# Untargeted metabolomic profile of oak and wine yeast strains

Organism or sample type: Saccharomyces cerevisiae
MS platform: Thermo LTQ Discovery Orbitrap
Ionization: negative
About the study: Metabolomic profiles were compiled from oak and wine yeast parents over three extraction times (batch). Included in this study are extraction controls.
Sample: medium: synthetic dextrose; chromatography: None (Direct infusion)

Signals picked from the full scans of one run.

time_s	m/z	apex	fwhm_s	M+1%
14	111.009	3.4e4	5	-
14	129.039	3.1e4	6	-
14	655.632	4.5e5	3	-
14	145.062	4.0e5	15	-
14	277.033	3.8e5	7	-
14	338.989	1.2e5	8	-
14	163.895	1.2e5	10	-
14	163.888	9.7e4	4	-
14	168.991	9.5e4	9	-
14	656.002	9.4e4	3	-
14	655.978	7.1e4	5	-
14	354.152	6.5e4	8	-
14	131.035	5.6e4	18	-
14	308.795	4.9e4	7	-
14	532.998	4.6e4	9	-
14	279.019	2.6e4	3	-
15	655.011	4.3e5	1	-
15	163.781	6.3e4	3	-
15	486.182	4.9e4	6	-
15	72.808	3.4e4	2	-
15	272.837	2.6e4	3	-
15	193.072	2.3e4	3	-
15	326.571	2.2e5	10	-
15	325.125	1.4e5	4	-
15	655.805	1.3e5	3	-
15	163.956	7.1e4	7	-
15	163.949	6.2e4	7	-
15	679.510	6.2e4	3	-
15	72.840	5.8e4	11	-
15	72.853	5.2e4	8	-
15	72.869	4.7e4	5	-
15	72.887	2.2e4	4	-
16	655.657	2.5e5	4	-
16	217.012	9.0e4	7	-
16	194.947	8.9e4	10	-
16	163.904	7.5e4	5	-
16	397.075	7.3e4	6	-
16	184.002	6.4e4	8	-
16	376.944	5.3e4	8	-
16	115.040	3.7e4	4	-
16	337.054	3.7e4	6	-
16	139.017	3.6e4	8	-
16	212.044	3.6e4	5	-
16	179.056	5.4e5	15	-
16	359.119	2.4e5	8	-
16	655.898	2.2e5	3	-
16	655.730	2.1e5	5	-
16	655.863	1.3e5	6	-
16	156.991	1.2e5	6	-
16	158.970	8.4e4	8	-
16	72.834	8.1e4	11	-
16	314.988	8.0e4	7	-
16	163.942	7.4e4	5	-
16	352.935	7.4e4	9	-
16	163.984	5.7e4	2	-
16	254.968	4.6e4	10	-
16	183.018	4.3e4	5	-
16	334.925	3.9e4	4	-
16	170.970	3.0e4	3	-
17	655.784	1.9e5	6	-
17	655.080	1.6e5	2	-
17	655.836	1.3e5	2	-
17	655.884	1.1e5	6	-
17	654.735	9.8e4	3	-
17	654.697	9.5e4	3	-
17	232.902	5.7e4	10	-
17	270.849	5.0e4	11	-
17	785.938	4.9e4	18	-
17	244.893	4.0e4	5	-
17	199.001	3.7e4	7	-
17	656.186	3.6e4	5	-
17	118.942	2.8e4	2	-
17	326.578	2.0e5	4	-
17	655.820	1.5e5	7	-
17	72.830	9.4e4	7	-
17	656.069	6.9e4	4	-
18	655.543	3.8e5	3	-
18	72.842	9.5e4	4	-
18	366.109	8.4e4	9	-
18	163.912	8.0e4	7	-
18	163.852	6.1e4	12	-
18	72.847	5.8e4	17	-
18	655.925	1.4e5	8	-
18	163.928	6.5e4	13	-
18	72.855	5.9e4	12	-
18	72.849	5.8e4	6	-
18	261.002	4.3e4	5	-
19	367.105	2.6e5	11	-
19	654.905	9.3e4	2	-
19	173.105	7.3e4	8	-
19	163.806	6.2e4	3	-
19	195.721	6.2e4	32	-
19	163.759	4.9e4	4	-
19	232.929	3.8e4	7	-
19	307.084	3.3e4	6	-
19	655.468	4.4e5	7	-
19	655.498	3.7e5	2	-
19	655.679	2.6e5	5	-
19	157.064	1.9e5	12	-
19	163.872	9.7e4	5	-
